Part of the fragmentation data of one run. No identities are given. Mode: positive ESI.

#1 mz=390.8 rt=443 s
Main peaks: 278.7 166.6 148.9. Other peaks: 364.4 344.6 333.7 300.7 298.3 278.0 260.4 146.8 112.6.

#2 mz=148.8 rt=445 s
Main peaks: 148.9 134.4 130.0 120.9 116.5. Other peaks: 138.9 137.6 106.8.

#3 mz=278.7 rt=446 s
Main peaks: 204.6 203.9 148.9. Other peaks: 263.5 260.0 215.7 190.8 188.5 166.8 165.0.

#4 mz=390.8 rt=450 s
Main peaks: 287.4 278.6 277.9 166.7 149.0. Other peaks: 346.2 343.6 260.2 250.9 244.6 188.7 180.4 147.2 112.6.

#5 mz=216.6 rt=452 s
Main peaks: 210.7 198.7 91.9. Other peaks: 202.7 197.9 190.6 187.6 172.7 170.7 155.9 154.9 143.0 127.8 108.8 95.0.

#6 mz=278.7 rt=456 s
Main peaks: 204.6 148.8. Other peaks: 278.8 250.5 243.6 222.6 220.7 212.5.

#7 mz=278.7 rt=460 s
Main peaks: 204.6 204.0 148.8. Other peaks: 270.5 261.9 222.7 202.5 166.4.

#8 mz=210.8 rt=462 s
Main peaks: 211.0 192.9 148.9. Other peaks: 196.6 178.8 169.7 168.8 148.0 146.8 127.0.

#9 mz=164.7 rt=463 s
Main peaks: 150.6 149.4 133.6 132.8 131.7 120.7 108.8. Other peaks: 164.5 146.8 135.6 119.6 117.8 106.9.

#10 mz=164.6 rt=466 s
Main peaks: 150.5 149.7 133.4 132.6 131.7 120.7 117.4 104.9. Other peaks: 164.8 162.7 148.9 147.4 136.7 134.6 108.6 88.4.

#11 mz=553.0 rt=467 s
Main peaks: 553.0 342.9 243.8. Other peaks: 543.3 506.2 501.8 406.8 405.2 392.1 309.8 226.8 196.9.

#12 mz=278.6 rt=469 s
Main peaks: 204.4 148.9. Other peaks: 265.6 264.9 263.6 262.0 260.8 242.2 233.6 232.5 201.3 166.9.

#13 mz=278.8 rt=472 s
Main peaks: 204.5 148.8. Other peaks: 278.9 264.1 259.7 243.3 231.8 222.7 219.8 166.7 149.6.

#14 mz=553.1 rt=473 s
Main peaks: 552.9 243.9. Other peaks: 536.0 535.1 501.2 343.0 309.9 198.1 196.6.

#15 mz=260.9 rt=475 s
Main peaks: 260.9 135.9. Other peaks: 246.5 245.8 243.7 233.9 232.9 228.6 218.8 215.5 196.6 187.1 184.8 155.0 154.4 147.2.

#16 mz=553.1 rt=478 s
Main peaks: 553.0 342.9 243.9. Other peaks: 534.9 534.1 440.0 407.0 344.1 245.0 197.0.

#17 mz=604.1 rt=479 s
Main peaks: 489.0. Other peaks: 604.1 585.9 560.5 488.4 460.9 442.9 359.9 307.9 274.7 260.6 226.9.

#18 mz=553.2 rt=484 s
Main peaks: 553.1 342.9 243.9. Other peaks: 536.0 440.0 406.9 380.1 309.7 305.3 292.4 244.9.

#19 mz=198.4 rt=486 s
Main peaks: 181.6 180.7 180.1. Other peaks: 170.9 166.5 165.5 153.1 151.9 132.0 114.0 111.9.

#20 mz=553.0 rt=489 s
Main peaks: 553.1 342.9 243.8. Other peaks: 536.0 525.6 485.7 440.0 415.4 407.1 378.8 226.9 210.6 196.3.

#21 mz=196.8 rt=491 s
Main peaks: 196.9 168.9. Other peaks: 188.4 182.3 181.4 179.9 178.6 177.7 164.5 163.6 160.8 152.8 140.7 123.2 69.8.

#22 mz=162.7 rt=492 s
Main peaks: 162.8 148.5 130.7 106.7 104.9 100.6. Other peaks: 146.9 145.5 144.8 143.3 136.7 133.2 120.6 118.9 116.3 57.1 54.7.

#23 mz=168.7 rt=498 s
Main peaks: 150.7. Other peaks: 168.8 154.6 140.7 136.5 132.8 108.7 105.2 94.8.

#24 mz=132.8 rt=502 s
Main peaks: 132.6 131.0 118.6 103.6 100.7 91.9 87.8 85.7 72.8 58.7. Other peaks: 122.2 115.6 110.7 105.6 104.8 89.7 88.7.

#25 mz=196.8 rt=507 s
Main peaks: 196.9 168.8. Other peaks: 182.2 181.2 180.0 179.0 164.8 163.7 160.5 154.7 71.8 69.9.

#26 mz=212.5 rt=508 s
Main peaks: 194.7 176.5 153.0. Other peaks: 183.7 179.7 149.6 81.8.

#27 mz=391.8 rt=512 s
Main peaks: 278.6 166.7 148.8. Other peaks: 377.1 373.4 279.7 277.7 261.7 260.6 259.9 259.0 257.9 149.8 112.7.

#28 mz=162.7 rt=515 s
Main peaks: 162.8 149.6 148.5 144.9 118.7 117.8 106.6 104.7 88.7. Other peaks: 130.1 116.6 102.6 100.3.

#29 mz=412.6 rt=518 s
Main peaks: 412.9. Other peaks: 397.3 390.8 384.3 380.1 353.9 331.5 300.9.

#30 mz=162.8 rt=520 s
Main peaks: 162.8 148.3 144.8 130.6 118.7 106.7. Other peaks: 134.5 121.1 117.8 117.0 104.8 100.7 91.0 88.8 87.9 80.9 70.4 56.3 54.7.

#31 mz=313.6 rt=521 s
Main peaks: 296.8. Other peaks: 309.7 303.6 298.3 285.6 264.6 253.8 238.7 237.6 231.7 227.8 194.7 148.6.

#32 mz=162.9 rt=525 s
Main peaks: 162.8 148.3 144.8 130.6 106.6 100.5 88.5. Other peaks: 152.5 145.8 134.9 133.5 131.5 118.6 117.6 116.7 104.8.

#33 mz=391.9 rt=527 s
Main peaks: 278.7 166.7 148.9. Other peaks: 376.2 279.8 277.8 260.5 259.8 258.9 244.9 219.0 167.7 149.7 148.1 112.7 112.0.

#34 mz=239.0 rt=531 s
Main peaks: 162.7. Other peaks: 238.7 226.6 220.9 220.0 203.2 192.9 179.3 166.5 165.0 150.7.

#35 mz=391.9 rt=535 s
Main peaks: 278.7 260.3 166.7 148.9. Other peaks: 298.4 279.7 180.7 167.5 149.8.

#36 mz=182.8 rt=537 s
Main peaks: 154.7. Other peaks: 182.9 164.7 164.0 153.9 150.8 140.0 132.9 126.7 120.9 113.0.

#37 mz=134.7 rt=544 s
Main peaks: 116.6 93.0 88.8 72.5. Other peaks: 135.0 124.7 120.8 120.1 118.6 106.9 105.0 88.0 85.8 71.1 44.8 44.2.

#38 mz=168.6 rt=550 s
Main peaks: 150.6 149.6. Other peaks: 168.6 154.7 144.6 136.7 122.7 121.6 113.0 109.7 68.7.

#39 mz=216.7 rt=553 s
Main peaks: 216.9 198.6 158.3 146.6 110.8. Other peaks: 199.9 172.8 156.7 155.4 84.7.

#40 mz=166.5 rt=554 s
Main peaks: 152.4 148.7 147.8 134.7 104.9. Other peaks: 166.6 164.5 151.5 150.5 138.8 133.8 122.9 119.9 112.7 103.3.

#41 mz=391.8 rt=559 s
Main peaks: 278.6 166.7 148.9. Other peaks: 279.6 277.8 260.4 149.7 112.0.

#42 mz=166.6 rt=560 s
Main peaks: 152.6 148.7 104.9. Other peaks: 166.7 164.5 151.8 149.4 134.7 133.9 132.6 129.8 120.8 110.9 94.7 68.8.

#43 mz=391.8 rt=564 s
Main peaks: 278.7 166.6 148.9. Other peaks: 279.7 260.5.

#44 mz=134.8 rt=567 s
Main peaks: 119.7 116.7 106.7 101.6 88.6 72.7. Other peaks: 120.5 114.7 89.9 44.6 42.5.

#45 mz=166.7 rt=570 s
Main peaks: 166.9 152.4 148.5 134.6 108.9. Other peaks: 149.2 133.5 132.6 122.6 121.0 119.8 104.8 97.1 56.7.

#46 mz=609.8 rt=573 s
Main peaks: 428.6 387.0 354.8 284.6. Other peaks: 591.9 555.0 386.2 372.5 370.7 298.2 281.1 240.9 238.4 218.8.

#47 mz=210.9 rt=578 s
Main peaks: 210.9 148.8. Other peaks: 208.7 193.7 192.8 178.8 166.7 164.7 152.7 150.9 149.4 138.6 122.6 112.5 69.8.

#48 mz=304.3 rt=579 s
Main peaks: 295.0 287.7 286.5. Other peaks: 304.1 289.2 285.5 276.8 269.1 266.7 223.6 205.5 198.4.

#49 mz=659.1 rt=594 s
Main peaks: 641.1 491.0 343.8. Other peaks: 659.2 560.1 542.2 513.9 473.0 468.6 452.6 315.8 246.4 226.8 198.9.

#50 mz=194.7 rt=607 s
Main peaks: 180.4 179.7 176.7 166.7 162.3 134.9. Other peaks: 177.6 138.9 88.5.

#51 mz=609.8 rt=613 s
Main peaks: 354.7. Other peaks: 592.2 553.4 418.1 386.5 372.8 371.3 357.5 354.0 315.6 298.6 284.7 282.2 238.5.

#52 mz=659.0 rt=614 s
Main peaks: 491.1 343.8. Other peaks: 640.9 588.2 541.9 413.0 364.8 315.9 246.7.

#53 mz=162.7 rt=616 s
Main peaks: 162.7 148.2 106.7. Other peaks: 144.6 138.5 134.9 134.0 131.4 130.6 129.3 120.7 118.7 115.7 105.7 105.0 100.5 88.6.

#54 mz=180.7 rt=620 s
Main peaks: 162.7 123.0 104.7. Other peaks: 166.6 161.8 159.5 149.4 148.7 147.8 144.8 138.9 134.8.

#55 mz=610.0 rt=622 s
Main peaks: 354.8 284.7. Other peaks: 591.4 576.7 385.8 381.4 372.4 344.5 298.5 284.1 268.8 266.8 238.2.

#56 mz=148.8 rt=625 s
Main peaks: 148.8 116.6. Other peaks: 138.2 134.3 131.0 129.4 92.6 70.6 68.6.

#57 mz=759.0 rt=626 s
Main peaks: 502.7 428.8 358.3 299.7 298.6. Other peaks: 588.1 503.8 446.2 429.7 415.9 414.8 359.7 344.9 343.7 342.7 341.1 313.1 298.0 282.7 281.8 280.9 266.7.

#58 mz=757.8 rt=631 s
Main peaks: 502.7 358.2 298.5 282.6. Other peaks: 648.2 588.1 433.0 428.9 414.7 382.2 354.7 344.3 324.8 312.6 297.5 280.9 270.8 268.8 226.8.

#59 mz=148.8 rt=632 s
Main peaks: 148.9 134.5 116.6. Other peaks: 130.7 120.8 105.2 72.9 71.8.

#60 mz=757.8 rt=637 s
Main peaks: 502.5 358.3 298.4. Other peaks: 672.6 432.3 428.7 414.9 372.6 357.1 354.8 344.7 342.0 325.3 312.4 297.7 282.6 280.9 266.7.

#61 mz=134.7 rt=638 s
Main peaks: 134.8 116.7 106.8 88.6. Other peaks: 120.6 118.6 115.8 72.6 71.6 44.9 42.7.

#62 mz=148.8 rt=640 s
Main peaks: 148.9 134.5 116.6. Other peaks: 138.6 133.8 129.9 120.8 106.5 93.0 72.9 68.5 42.5.

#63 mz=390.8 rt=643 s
Main peaks: 278.7 166.7 148.9. Other peaks: 260.5 259.9.

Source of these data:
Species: Pseudomonas aeruginosa
Mass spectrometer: LCQ Advantage
Treatment: untreated
Strain: PA14
Dataset: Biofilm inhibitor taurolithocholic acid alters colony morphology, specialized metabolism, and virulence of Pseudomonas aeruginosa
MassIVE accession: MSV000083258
